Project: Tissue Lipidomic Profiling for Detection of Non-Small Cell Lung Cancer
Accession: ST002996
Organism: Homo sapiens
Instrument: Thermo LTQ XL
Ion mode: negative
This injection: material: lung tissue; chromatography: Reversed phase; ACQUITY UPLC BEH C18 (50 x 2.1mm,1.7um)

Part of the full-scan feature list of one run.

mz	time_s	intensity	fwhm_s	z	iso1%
777.9562	571	7.8e4	15	-	-
237.0255	571	5.9e4	45	-	-
798.5036	571	5.0e4	19	-	-
458.4207	571	4.4e4	29	-	-
313.2378	571	3.1e4	17	-	-
814.5198	571	3.1e4	10	-	-
177.0180	571	3.0e4	8	-	-
229.1435	571	2.7e4	14	-	-
730.5375	572	5.0e5	17	1	45
505.3312	572	7.0e4	26	-	-
150.0010	572	4.3e4	79	-	-
833.5175	572	2.8e4	17	-	-
892.6064	573	9.9e4	17	-	-
194.0095	573	4.8e4	33	-	-
338.1968	573	4.4e4	28	-	-
894.6124	573	3.7e4	13	-	-
125.0228	573	3.6e4	23	-	-
796.9566	574	1.0e5	16	1	65
756.5525	574	8.2e4	20	-	-
231.0149	574	4.3e4	48	-	-
136.9977	575	2.2e5	46	-	-
849.5847	575	1.0e5	14	1	41
892.6832	575	4.8e4	24	-	-
232.9306	575	4.6e4	49	-	-
209.0093	575	4.5e4	37	-	-
223.0098	575	3.9e4	49	-	-
167.0084	575	3.6e4	18	-	-
368.2668	575	3.5e4	50	-	-
290.0874	575	3.5e4	19	-	-
907.6240	575	3.4e4	10	-	-
460.3294	575	3.3e4	35	-	-
904.6179	577	4.0e5	13	1	53
468.1349	577	5.0e4	29	-	-
859.5331	577	4.2e4	15	-	-
173.1169	577	4.1e4	8	-	-
149.0454	577	3.7e4	47	-	-
1156.2403	577	3.2e4	9	-	-
127.9973	577	2.9e4	8	-	-
762.9425	578	4.3e5	20	2	86
137.0229	578	1.4e5	227	-	-
794.5323	578	4.9e4	27	-	-
302.0510	578	3.0e4	17	-	-
207.0146	578	2.7e4	13	-	-
1176.7615	579	7.6e4	18	1	79
872.5672	579	2.8e4	5	-	-
118.0493	580	4.1e4	40	-	-
832.6497	580	2.7e4	8	-	-
133.0126	581	4.4e5	8	-	-
906.6221	581	8.0e4	12	-	-
783.9480	581	5.3e4	11	-	-
320.0616	581	4.0e4	46	-	-
184.0250	581	4.0e4	25	-	-
946.0125	581	3.9e4	18	-	-
163.0237	581	3.5e4	29	-	-
122.0061	581	3.3e4	22	-	-
179.0700	581	2.7e4	8	-	-
764.5222	582	3.7e4	15	-	-
677.5303	584	5.1e4	16	-	-
180.0037	584	3.9e4	27	-	-
789.4678	585	5.3e4	23	-	-
746.5681	585	5.2e4	25	-	-
166.0141	585	3.2e4	7	-	-
122.0313	585	3.1e4	33	-	-
745.5215	585	3.0e4	9	-	-
223.1327	585	2.9e4	11	-	-
1144.2416	586	4.7e4	13	-	-
867.6305	586	4.1e4	46	-	-
784.4509	586	3.4e4	14	-	-
224.8023	586	2.8e4	5	-	-
874.5781	587	7.7e4	14	1	62
243.0153	587	3.5e4	9	-	-
564.5349	588	4.6e4	26	-	-
123.0184	588	4.0e4	15	-	-
788.9581	588	3.9e4	23	-	-
145.0140	588	3.5e4	23	-	-
857.5172	588	3.3e4	24	-	-
627.5308	589	3.7e5	36	1	45
1156.7475	589	8.4e4	18	2	89
1143.7367	589	4.8e4	18	-	-
134.0160	589	3.8e4	63	-	-
786.5642	589	3.6e4	8	-	-
127.9973	589	3.5e4	12	-	-
121.0027	591	4.5e5	19	-	-
866.5898	591	2.7e5	29	1	62
680.5345	591	9.3e4	16	-	-
871.6154	591	4.7e4	25	1	56
180.9720	591	3.9e4	16	-	-
171.0298	591	3.4e4	19	-	-
285.2063	591	3.4e4	12	-	-
207.0035	591	3.2e4	5	-	-
321.2191	591	2.7e4	11	-	-
729.5558	592	1.4e5	29	-	-
146.0344	592	7.0e4	26	-	-
163.0235	592	3.8e4	19	-	-
139.9973	592	3.6e4	38	-	-
194.0194	592	3.4e4	27	-	-
186.0296	592	3.1e4	32	-	-
313.2379	592	3.0e4	7	-	-
170.0347	592	2.9e4	6	-	-
721.5010	593	3.7e4	37	-	-
